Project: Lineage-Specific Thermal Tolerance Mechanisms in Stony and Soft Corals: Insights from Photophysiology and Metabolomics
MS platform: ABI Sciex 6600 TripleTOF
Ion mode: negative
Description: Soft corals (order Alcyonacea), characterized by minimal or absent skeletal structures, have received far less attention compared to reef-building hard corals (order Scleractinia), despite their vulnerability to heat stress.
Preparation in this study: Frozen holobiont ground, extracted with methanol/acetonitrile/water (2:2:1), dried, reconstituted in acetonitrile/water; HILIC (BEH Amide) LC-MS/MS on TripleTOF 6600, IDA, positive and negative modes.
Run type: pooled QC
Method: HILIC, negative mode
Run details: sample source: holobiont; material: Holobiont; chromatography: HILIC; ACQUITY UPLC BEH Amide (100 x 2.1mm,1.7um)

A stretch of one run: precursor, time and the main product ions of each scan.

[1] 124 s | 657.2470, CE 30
<mz_values>577.242 564.327 591.345 621.276 514.294 657.249 564.309 465.310 513.268 140.008</mz_values>
<intensity_values>100 12 8 7 6 4 4 3 3 2</intensity_values>

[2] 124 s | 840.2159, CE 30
<mz_values>667.211 607.180 716.532 766.539 766.575 780.584 778.545 303.237 531.173 822.648 790.531 179.053 146.970 334.230</mz_values>
<intensity_values>100 68 37 34 32 26 10 8 8 7 7 5 3 2</intensity_values>

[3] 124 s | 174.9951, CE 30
<mz_values>159.033 59.013 45.000 43.021 83.929 100.936</mz_values>
<intensity_values>100 97 85 52 29 16</intensity_values>

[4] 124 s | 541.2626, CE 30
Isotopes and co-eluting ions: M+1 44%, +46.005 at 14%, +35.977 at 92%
<mz_values>305.173 287.162 253.097 253.088 305.198 161.136 89.026 61.991</mz_values>
<intensity_values>100 27 13 9 7 5 3 3</intensity_values>

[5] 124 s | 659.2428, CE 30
<mz_values>577.247 579.250 632.354 578.240 621.249 377.241 577.299 579.201</mz_values>
<intensity_values>100 52 9 7 6 6 5 3</intensity_values>

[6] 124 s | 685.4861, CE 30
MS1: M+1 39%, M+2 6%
<mz_values>685.492 578.248 578.283 482.433 577.226</mz_values>
<intensity_values>100 7 2 1 1</intensity_values>

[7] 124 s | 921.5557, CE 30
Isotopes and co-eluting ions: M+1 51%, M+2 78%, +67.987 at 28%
<mz_values>921.567 748.530 903.553 685.493 847.600 633.355 685.528 894.628 894.652 303.242 301.220 464.327</mz_values>
<intensity_values>100 29 13 2 2 1 1 1 1 1 1 1</intensity_values>

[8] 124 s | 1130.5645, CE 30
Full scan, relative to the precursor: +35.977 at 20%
<mz_values>1130.577 957.568 699.356 174.025 784.312 681.354 275.194 957.642 379.119 79.957 301.217 957.488 655.333</mz_values>
<intensity_values>100 70 16 10 7 6 5 5 5 3 3 2 2</intensity_values>

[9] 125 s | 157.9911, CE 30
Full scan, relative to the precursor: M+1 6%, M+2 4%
<mz_values>79.959 94.031 157.995 128.059 66.038 61.990</mz_values>
<intensity_values>100 63 56 10 3 3</intensity_values>

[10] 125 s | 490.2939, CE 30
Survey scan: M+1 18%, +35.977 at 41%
<mz_values>490.289 401.253 152.993 196.038 419.257 399.992 401.234 61.988 224.032 178.059 301.145 265.247 78.956 224.069</mz_values>
<intensity_values>100 9 6 5 5 3 2 2 2 1 1 1 1 1</intensity_values>

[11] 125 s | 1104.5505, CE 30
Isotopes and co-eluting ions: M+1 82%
<mz_values>1104.541 931.552 931.516 655.336 1060.561 673.352 174.020 931.487 234.998 722.528 275.190 174.029 79.958</mz_values>
<intensity_values>100 94 40 32 31 18 16 11 9 7 4 3 2</intensity_values>

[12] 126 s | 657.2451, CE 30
<mz_values>577.244 655.430</mz_values>
<intensity_values>100 3</intensity_values>

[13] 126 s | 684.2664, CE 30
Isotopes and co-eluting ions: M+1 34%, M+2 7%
<mz_values>577.242 657.488 621.276 657.352 577.339 513.236 61.990 481.434 578.221</mz_values>
<intensity_values>100 22 9 8 6 3 3 2 2</intensity_values>

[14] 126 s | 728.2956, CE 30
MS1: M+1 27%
<mz_values>555.283 555.347</mz_values>
<intensity_values>100 2</intensity_values>

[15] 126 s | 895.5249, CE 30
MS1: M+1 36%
<mz_values>722.513 555.294 821.600 722.648 895.528 172.001 436.279</mz_values>
<intensity_values>100 4 4 3 3 3 2</intensity_values>

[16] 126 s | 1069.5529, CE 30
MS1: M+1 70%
<mz_values>1069.562 1066.178</mz_values>
<intensity_values>100 1</intensity_values>

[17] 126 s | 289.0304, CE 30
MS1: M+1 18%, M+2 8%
<mz_values>61.989 182.046 94.066 138.057 72.994</mz_values>
<intensity_values>100 14 12 8 5</intensity_values>

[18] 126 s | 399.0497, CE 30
<mz_values>182.043 138.056 94.064 208.062 317.205 124.041 184.067 156.056 137.062 126.056 112.040 226.070 162.019 145.040 61.988</mz_values>
<intensity_values>100 76 20 20 18 15 14 13 8 8 7 5 4 4 3</intensity_values>

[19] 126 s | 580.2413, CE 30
<mz_values>345.020 172.009 479.297 157.991 61.988</mz_values>
<intensity_values>100 58 19 12 4</intensity_values>

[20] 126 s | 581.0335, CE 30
<mz_values>61.990 345.026 507.220 235.005 346.029 172.005 223.074 265.119 157.990</mz_values>
<intensity_values>100 93 60 57 30 28 24 9 7</intensity_values>

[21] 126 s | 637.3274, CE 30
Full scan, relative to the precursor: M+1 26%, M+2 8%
<mz_values>464.311 610.367 555.293 555.275</mz_values>
<intensity_values>100 7 4 2</intensity_values>

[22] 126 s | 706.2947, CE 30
<mz_values>577.249</mz_values>
<intensity_values>100</intensity_values>

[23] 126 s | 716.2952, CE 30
<mz_values>253.096 188.008 716.302</mz_values>
<intensity_values>100 86 67</intensity_values>

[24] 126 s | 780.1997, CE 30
<mz_values>607.197 331.260 531.167 730.548 730.592 531.177 157.989 303.232</mz_values>
<intensity_values>100 59 56 55 55 47 36 35</intensity_values>

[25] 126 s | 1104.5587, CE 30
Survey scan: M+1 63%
<mz_values>1104.565 931.536 931.507 174.022</mz_values>
<intensity_values>100 17 10 4</intensity_values>

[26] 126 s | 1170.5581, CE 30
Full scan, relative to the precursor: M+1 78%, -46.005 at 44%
<mz_values>997.550</mz_values>
<intensity_values>100</intensity_values>

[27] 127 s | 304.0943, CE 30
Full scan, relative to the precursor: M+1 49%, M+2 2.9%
<mz_values>229.026 215.018 287.082 147.048 241.032 61.987 240.019 202.016 144.021</mz_values>
<intensity_values>100 54 37 27 23 17 11 10 9</intensity_values>

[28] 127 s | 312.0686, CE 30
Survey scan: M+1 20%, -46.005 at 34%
<mz_values>122.974 197.061 123.992 57.979 139.014 139.055 42.000 95.063</mz_values>
<intensity_values>100 72 72 69 46 30 25 13</intensity_values>

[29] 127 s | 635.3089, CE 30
<mz_values>608.359 462.299 283.262 576.340 576.322 558.328</mz_values>
<intensity_values>100 17 5 4 2 2</intensity_values>

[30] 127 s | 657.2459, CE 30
<mz_values>577.246 621.271</mz_values>
<intensity_values>100 2</intensity_values>

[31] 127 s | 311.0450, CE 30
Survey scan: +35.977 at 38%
<mz_values>138.057 111.002 57.976 61.988 182.041 193.015 240.062 183.014 165.028 96.988 141.029 138.014 166.007 128.072 94.065 182.060 41.999 45.035</mz_values>
<intensity_values>100 90 89 74 73 68 56 48 46 44 43 42 35 30 26 24 23 21</intensity_values>

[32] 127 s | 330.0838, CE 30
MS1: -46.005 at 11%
<mz_values>196.035 194.053 225.071 169.048 87.008 226.076 166.051 61.990 79.957 222.039 41.998 194.039 123.008</mz_values>
<intensity_values>100 64 60 59 48 34 33 27 26 17 17 16 6</intensity_values>

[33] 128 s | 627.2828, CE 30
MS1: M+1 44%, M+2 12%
<mz_values>627.287 627.377 627.338</mz_values>
<intensity_values>100 3 1</intensity_values>

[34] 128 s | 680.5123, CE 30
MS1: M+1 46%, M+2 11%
<mz_values>653.506 680.514 653.636 651.430</mz_values>
<intensity_values>100 49 2 2</intensity_values>

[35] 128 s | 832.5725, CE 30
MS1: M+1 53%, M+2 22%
<mz_values>832.575 800.554 758.600 750.534 780.589 744.478 711.544 659.493 748.532 418.276 758.549 364.192 814.570 782.598 436.285 484.275 750.571 744.512</mz_values>
<intensity_values>100 22 11 9 7 7 5 4 3 3 2 2 2 2 2 2 2 2</intensity_values>

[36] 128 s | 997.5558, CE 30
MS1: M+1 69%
<mz_values>997.564 994.390 937.567 905.505 937.540 937.580</mz_values>
<intensity_values>100 2 1 1 1 1</intensity_values>

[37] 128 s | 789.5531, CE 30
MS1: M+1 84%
<mz_values>789.557 621.263 577.253 303.231 301.227 586.495 577.224 707.512 301.215</mz_values>
<intensity_values>100 3 2 2 1 1 1 1 1</intensity_values>

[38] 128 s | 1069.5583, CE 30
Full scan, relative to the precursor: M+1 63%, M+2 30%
<mz_values>1069.564</mz_values>
<intensity_values>100</intensity_values>

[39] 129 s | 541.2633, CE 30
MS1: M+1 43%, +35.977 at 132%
<mz_values>305.176 253.093 287.164 161.044 243.176 69.033 143.036</mz_values>
<intensity_values>100 50 15 12 7 2 2</intensity_values>

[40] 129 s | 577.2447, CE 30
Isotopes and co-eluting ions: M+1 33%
<mz_values>577.246 462.298 550.313 486.230 339.076 513.234 513.252 390.217 562.216 511.243 299.046 255.229 390.182 490.300 440.276</mz_values>
<intensity_values>100 62 45 22 21 14 13 9 8 8 6 6 3 2 2</intensity_values>

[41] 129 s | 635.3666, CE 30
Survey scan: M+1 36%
<mz_values>608.356 635.367 558.323 576.329 283.263 462.300 437.258</mz_values>
<intensity_values>100 75 6 5 4 4 3</intensity_values>

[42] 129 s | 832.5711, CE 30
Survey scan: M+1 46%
<mz_values>832.567 758.608 800.547 780.594 750.527 748.536 744.501 363.254 782.604 782.650 750.575 413.287 782.561 770.571 748.517 748.561 303.225 436.273</mz_values>
<intensity_values>100 15 13 13 7 7 7 6 5 3 3 3 2 2 2 2 2 2</intensity_values>

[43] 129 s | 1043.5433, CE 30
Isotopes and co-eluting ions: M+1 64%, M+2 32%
<mz_values>1043.546 673.348 983.579 655.321</mz_values>
<intensity_values>100 2 1 1</intensity_values>

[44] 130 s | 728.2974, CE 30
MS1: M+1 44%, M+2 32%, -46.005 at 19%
<mz_values>555.285</mz_values>
<intensity_values>100</intensity_values>

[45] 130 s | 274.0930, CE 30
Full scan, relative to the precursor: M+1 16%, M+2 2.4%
<mz_values>138.055 152.034 138.019 95.014 123.044 120.010 110.024 109.030 113.022 41.999 92.014 137.014 110.063 124.041 84.043 81.034 155.071 139.038</mz_values>
<intensity_values>100 63 20 17 16 14 12 12 11 10 10 9 7 6 5 5 5 4</intensity_values>

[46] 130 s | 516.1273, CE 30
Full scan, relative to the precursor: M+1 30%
<mz_values>148.008 198.046 230.073 70.029 120.017 70.024</mz_values>
<intensity_values>100 40 34 18 6 5</intensity_values>

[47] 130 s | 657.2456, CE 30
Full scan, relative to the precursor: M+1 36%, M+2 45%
<mz_values>577.244 621.272 657.246</mz_values>
<intensity_values>100 2 2</intensity_values>

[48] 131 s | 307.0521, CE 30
<mz_values>280.057 61.992</mz_values>
<intensity_values>100 47</intensity_values>

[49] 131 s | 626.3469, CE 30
<mz_values>552.305 532.167 437.289 327.231 84.005</mz_values>
<intensity_values>100 56 51 44 3</intensity_values>

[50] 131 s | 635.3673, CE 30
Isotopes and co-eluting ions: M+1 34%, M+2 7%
<mz_values>608.353 635.366 576.334 283.264 437.250 558.335</mz_values>
<intensity_values>100 83 6 4 3 3</intensity_values>

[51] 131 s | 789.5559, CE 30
<mz_values>789.550 577.256 303.229 707.490 762.510 301.221 257.229</mz_values>
<intensity_values>100 7 3 3 2 2 1</intensity_values>

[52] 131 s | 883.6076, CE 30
<mz_values>809.624 808.611 806.584 331.266 332.261 809.549 808.629 762.566</mz_values>
<intensity_values>100 6 4 3 2 2 2 2</intensity_values>

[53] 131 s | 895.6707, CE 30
<mz_values>821.590 722.502 895.659 577.258 303.229 821.648 809.611 148.007 833.562 61.992</mz_values>
<intensity_values>100 73 32 12 10 9 6 4 3 2</intensity_values>

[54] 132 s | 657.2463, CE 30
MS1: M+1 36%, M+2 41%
<mz_values>577.245 555.279 621.275</mz_values>
<intensity_values>100 4 2</intensity_values>

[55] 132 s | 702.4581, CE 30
<mz_values>409.309 628.427 628.407 657.496 577.244 657.516 583.366 365.343 141.019 365.305 219.205 218.097 59.013</mz_values>
<intensity_values>100 88 61 61 53 22 12 10 7 7 6 6 2</intensity_values>

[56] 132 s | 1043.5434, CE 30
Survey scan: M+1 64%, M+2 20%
<mz_values>1043.545 983.591 862.531 379.120 707.385 681.346 327.232 655.351 707.342 415.149 275.200 1040.577 862.584 750.528</mz_values>
<intensity_values>100 4 2 1 1 1 1 1 1 1 1 1 1 1</intensity_values>

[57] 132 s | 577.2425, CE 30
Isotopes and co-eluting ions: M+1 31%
<mz_values>577.245 513.250 550.311 486.222 462.304 562.217 299.041 334.154 390.178 503.359 478.302 468.210 253.091 299.058</mz_values>
<intensity_values>100 32 19 15 14 7 4 4 3 2 2 2 1 1</intensity_values>

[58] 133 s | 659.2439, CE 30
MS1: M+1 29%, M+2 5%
<mz_values>577.247 579.247 659.251</mz_values>
<intensity_values>100 33 6</intensity_values>

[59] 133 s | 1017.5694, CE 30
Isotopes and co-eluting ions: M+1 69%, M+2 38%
<mz_values>957.568 681.349 655.331 699.360 397.134 673.338 301.214 655.311 379.128 275.202 790.542 864.567 699.320</mz_values>
<intensity_values>100 28 25 23 19 14 12 10 9 8 3 3 2</intensity_values>

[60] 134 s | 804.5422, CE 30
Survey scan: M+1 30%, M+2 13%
<mz_values>730.572 752.558 754.572 804.537 722.514 303.224 683.510 327.225 601.479 466.310 774.512 305.243 281.242</mz_values>
<intensity_values>100 79 55 39 34 9 8 7 6 5 3 3 3</intensity_values>
